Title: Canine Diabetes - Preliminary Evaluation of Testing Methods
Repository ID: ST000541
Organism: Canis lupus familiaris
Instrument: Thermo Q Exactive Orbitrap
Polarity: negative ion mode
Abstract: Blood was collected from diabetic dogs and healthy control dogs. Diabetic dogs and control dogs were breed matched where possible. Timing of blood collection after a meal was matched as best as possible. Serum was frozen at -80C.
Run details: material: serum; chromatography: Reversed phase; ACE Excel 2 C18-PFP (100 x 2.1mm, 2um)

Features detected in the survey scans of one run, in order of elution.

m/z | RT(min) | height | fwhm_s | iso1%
375.0220 | 1.18 | 1.4e5 | 5 | -
278.9805 | 1.19 | 1.6e5 | 6 | -
330.9956 | 1.19 | 1.5e5 | 5 | -
208.9829 | 1.19 | 1.1e5 | 5 | -
148.9798 | 1.19 | 3.0e5 | 6 | -
313.0516 | 1.19 | 1.2e5 | 2 | -
141.0194 | 1.19 | 8.9e4 | 42 | -
208.9537 | 1.19 | 7.6e4 | 1 | -
306.9618 | 1.19 | 2.1e5 | 6 | -
334.9214 | 1.19 | 8.3e4 | 1 | -
160.0614 | 1.20 | 1.2e5 | 2 | -
93.0074 | 1.20 | 9.3e4 | 3 | -
307.0344 | 1.21 | 5.3e5 | 5 | -
232.9389 | 1.21 | 2.8e5 | 5 | -
306.9982 | 1.21 | 2.6e5 | 5 | -
270.9437 | 1.21 | 1.7e5 | 2 | -
253.0935 | 1.21 | 1.6e5 | 2 | -
244.9910 | 1.21 | 5.7e5 | 4 | -
178.9939 | 1.21 | 2.7e5 | 5 | -
115.0206 | 1.21 | 2.4e5 | 5 | -
245.0275 | 1.21 | 2.2e5 | 2 | -
96.9691 | 1.21 | 6.1e5 | 23 | -
262.9720 | 1.21 | 4.4e5 | 6 | -
193.0350 | 1.21 | 3.9e5 | 2 | -
188.9489 | 1.21 | 3.2e5 | 6 | -
269.0252 | 1.21 | 2.2e5 | 5 | -
161.0090 | 1.21 | 2.1e5 | 2 | -
203.1036 | 1.21 | 2.0e5 | 2 | -
173.0928 | 1.21 | 1.8e5 | 1 | -
350.9514 | 1.21 | 1.5e5 | 1 | -
268.9777 | 1.21 | 1.5e5 | 2 | -
126.9980 | 1.21 | 1.4e5 | 2 | -
231.0312 | 1.21 | 1.3e5 | 2 | -
323.0068 | 1.21 | 1.2e5 | 2 | -
221.0776 | 1.22 | 6.5e5 | 1 | -
88.0402 | 1.22 | 5.0e5 | 2 | -
264.9655 | 1.22 | 3.9e5 | 4 | -
115.0036 | 1.22 | 3.0e5 | 2 | -
128.0353 | 1.22 | 2.3e5 | 2 | -
100.9877 | 1.22 | 2.3e5 | 14 | -
243.0600 | 1.22 | 1.9e5 | 2 | -
144.0301 | 1.22 | 1.8e5 | 4 | -
342.9430 | 1.22 | 1.3e5 | 1 | -
210.0881 | 1.22 | 1.3e5 | 1 | -
188.0559 | 1.22 | 1.1e5 | 1 | -
167.0227 | 1.22 | 1.1e5 | 1 | -
116.0716 | 1.22 | 6.3e5 | 2 | -
188.0927 | 1.22 | 6.1e5 | 1 | -
218.9820 | 1.22 | 5.0e5 | 9 | -
125.0011 | 1.22 | 4.0e5 | 4 | -
221.0120 | 1.22 | 3.1e5 | 4 | -
313.0042 | 1.22 | 1.4e5 | 1 | -
132.0302 | 1.22 | 1.3e5 | 11 | -
88.0115 | 1.22 | 1.3e5 | 2 | -
217.0828 | 1.22 | 5.5e5 | 2 | -
368.1195 | 1.22 | 4.6e5 | 2 | 18
191.0196 | 1.22 | 2.8e5 | 4 | -
390.1380 | 1.22 | 1.5e5 | 1 | -
185.0929 | 1.22 | 1.0e5 | 1 | -
90.9919 | 1.23 | 5.7e5 | 320 | -
83.0245 | 1.23 | 1.7e5 | 45 | -
173.0090 | 1.23 | 1.6e5 | 2 | -
234.1345 | 1.23 | 1.5e5 | 1 | -
163.0611 | 1.23 | 1.2e5 | 2 | -
314.1009 | 1.23 | 8.9e4 | 1 | -
145.0142 | 1.23 | 4.4e5 | 3 | -
192.0335 | 1.23 | 2.8e5 | 2 | -
220.9757 | 1.23 | 1.7e5 | 5 | -
130.0146 | 1.23 | 1.7e5 | 10 | -
112.0039 | 1.23 | 9.4e4 | 7 | -
270.0909 | 1.23 | 8.9e4 | 5 | -
217.0522 | 1.23 | 7.5e4 | 2 | -
147.0298 | 1.23 | 2.4e5 | 7 | -
324.0932 | 1.23 | 2.2e5 | 1 | -
178.9203 | 1.23 | 8.2e4 | 2 | -
176.0562 | 1.23 | 1.2e5 | 3 | -
169.0616 | 1.24 | 1.0e5 | 3 | -
72.9925 | 1.25 | 5.3e5 | 85 | -
208.9533 | 1.25 | 7.6e4 | 3 | -
222.9355 | 1.26 | 1.4e5 | 18 | -
188.1121 | 1.26 | 1.0e5 | 3 | -
148.0251 | 1.26 | 8.3e4 | 10 | -
165.0226 | 1.26 | 3.3e5 | 3 | -
299.0857 | 1.26 | 1.4e5 | 3 | 11
93.0076 | 1.26 | 8.9e4 | 18 | -
245.0306 | 1.26 | 9.1e4 | 3 | -
133.0506 | 1.27 | 5.5e5 | 3 | 6
299.0496 | 1.27 | 2.0e5 | 3 | 13
277.0674 | 1.27 | 5.6e5 | 3 | 11
89.0752 | 1.27 | 1.6e5 | 3 | -
88.8992 | 1.27 | 1.4e5 | 4 | -
91.0282 | 1.27 | 1.3e5 | 3 | -
285.0384 | 1.27 | 9.4e4 | 3 | -
208.0541 | 1.27 | 7.8e4 | 35 | -
178.8840 | 1.28 | 9.6e4 | 18 | -
217.1192 | 1.29 | 2.5e5 | 3 | 11
199.8049 | 1.29 | 1.2e5 | 6 | -
88.9011 | 1.29 | 1.1e5 | 2 | -
257.8190 | 1.29 | 1.0e5 | 6 | -
89.0768 | 1.29 | 8.5e4 | 2 | -
197.8079 | 1.30 | 2.5e5 | 6 | -
195.8109 | 1.30 | 2.1e5 | 6 | -
100.9878 | 1.30 | 9.9e4 | 1 | -
221.0301 | 1.31 | 2.2e5 | 4 | -
246.0417 | 1.31 | 1.1e5 | 2 | -
146.0459 | 1.32 | 2.4e5 | 3 | -
255.8220 | 1.32 | 1.1e5 | 6 | -
351.0567 | 1.32 | 2.7e5 | 4 | 15
164.8360 | 1.32 | 2.3e5 | 15 | -
180.0335 | 1.33 | 7.6e4 | 3 | -
169.0176 | 1.33 | 1.3e5 | 5 | -
100.9878 | 1.33 | 1.3e5 | 3 | -
103.0146 | 1.34 | 1.8e5 | 77 | -
291.0833 | 1.34 | 3.1e5 | 3 | 11
146.9466 | 1.35 | 1.7e5 | 33 | -
144.0302 | 1.35 | 1.2e5 | 5 | -
92.9276 | 1.35 | 1.0e5 | 13 | -
245.0777 | 1.35 | 2.3e5 | 3 | 12
335.0733 | 1.35 | 1.1e5 | 3 | 21
89.0749 | 1.35 | 1.1e5 | 3 | -
222.9467 | 1.35 | 8.0e4 | 19 | -
88.8991 | 1.35 | 9.1e4 | 3 | -
281.0543 | 1.37 | 1.8e5 | 3 | -
133.0506 | 1.37 | 4.8e5 | 5 | 6
215.0672 | 1.38 | 9.9e4 | 3 | -
216.0308 | 1.39 | 4.2e5 | 3 | -
278.0013 | 1.39 | 1.8e5 | 3 | 11
117.0557 | 1.39 | 7.5e4 | 37 | -
148.9545 | 1.39 | 1.7e5 | 16 | -
164.0387 | 1.40 | 1.6e5 | 9 | -
221.9406 | 1.40 | 1.3e5 | 17 | -
223.0457 | 1.40 | 1.2e5 | 60 | -
195.0331 | 1.41 | 1.2e5 | 3 | -
311.0497 | 1.41 | 1.4e5 | 4 | -
153.0304 | 1.41 | 8.8e4 | 3 | -
131.0460 | 1.41 | 8.1e4 | 3 | -
174.0406 | 1.42 | 3.6e5 | 4 | 9
341.0287 | 1.42 | 1.5e5 | 4 | -
100.9878 | 1.42 | 1.5e5 | 5 | -
202.0178 | 1.42 | 1.4e5 | 3 | 7
355.0395 | 1.42 | 8.2e4 | 4 | 14
223.0756 | 1.43 | 1.3e5 | 3 | -
146.9385 | 1.43 | 2.0e5 | 54 | -
134.0472 | 1.43 | 8.2e4 | 3 | -
204.0874 | 1.44 | 8.3e4 | 4 | -
150.0421 | 1.45 | 9.6e4 | 3 | -
320.9143 | 1.46 | 7.9e4 | 19 | -
190.9284 | 1.46 | 2.6e5 | 54 | -
88.9009 | 1.46 | 7.6e4 | 1 | -
204.9795 | 1.47 | 1.3e5 | 17 | -
240.9105 | 1.47 | 7.5e4 | 19 | -
195.8108 | 1.47 | 1.8e5 | 4 | -
255.8220 | 1.47 | 1.4e5 | 5 | -
88.9652 | 1.48 | 1.8e5 | 8 | -
199.8049 | 1.48 | 1.0e5 | 5 | -
197.8078 | 1.49 | 2.3e5 | 4 | -
257.8190 | 1.49 | 1.3e5 | 5 | -
92.9277 | 1.49 | 9.3e4 | 21 | -
88.8993 | 1.50 | 1.1e5 | 3 | -
298.9167 | 1.50 | 2.6e5 | 8 | -
104.9536 | 1.50 | 9.4e4 | 61 | -
89.0748 | 1.51 | 1.3e5 | 2 | -
135.0122 | 1.51 | 1.1e5 | 3 | -
164.9272 | 1.53 | 2.3e5 | 29 | -
180.9732 | 1.53 | 1.9e5 | 31 | -
242.9434 | 1.53 | 1.6e5 | 29 | -
134.8654 | 1.53 | 1.1e5 | 9 | -
386.0815 | 1.54 | 5.9e5 | 3 | 15
300.0835 | 1.54 | 3.7e5 | 4 | -
178.9774 | 1.54 | 7.9e4 | 23 | -
391.0624 | 1.54 | 6.4e5 | 3 | 20
390.0788 | 1.54 | 3.5e5 | 3 | -
408.0890 | 1.54 | 3.0e5 | 4 | 20
316.0787 | 1.54 | 2.7e5 | 3 | 15
430.0712 | 1.54 | 2.7e5 | 4 | -
545.1843 | 1.54 | 1.4e5 | 2 | 28
399.0342 | 1.54 | 1.2e5 | 4 | 28
256.0936 | 1.54 | 1.0e5 | 3 | -
152.9784 | 1.54 | 1.0e5 | 30 | -
406.1465 | 1.54 | 1.0e5 | 3 | 21
373.0996 | 1.54 | 9.2e4 | 3 | -
270.0732 | 1.54 | 9.1e4 | 3 | -
360.0681 | 1.54 | 8.5e4 | 3 | 25
573.1795 | 1.54 | 8.0e4 | 3 | -
398.0518 | 1.54 | 7.8e4 | 3 | -
346.0889 | 1.55 | 6.3e5 | 3 | 13
591.1900 | 1.55 | 5.4e5 | 3 | 26
334.0890 | 1.55 | 3.0e5 | 3 | -
340.0758 | 1.55 | 2.8e5 | 3 | 15
347.0729 | 1.55 | 2.0e5 | 3 | -
581.1611 | 1.55 | 1.6e5 | 3 | 28
133.0506 | 1.55 | 5.3e5 | 5 | 6
301.0677 | 1.55 | 5.2e5 | 4 | 15
335.0834 | 1.55 | 1.6e5 | 3 | -
191.0197 | 1.55 | 1.2e5 | 6 | -
202.0720 | 1.55 | 1.0e5 | 3 | -
376.0526 | 1.55 | 9.3e4 | 3 | 13
140.0462 | 1.55 | 8.1e4 | 3 | -
416.0615 | 1.56 | 2.6e5 | 4 | -
102.9566 | 1.56 | 2.3e5 | 61 | -
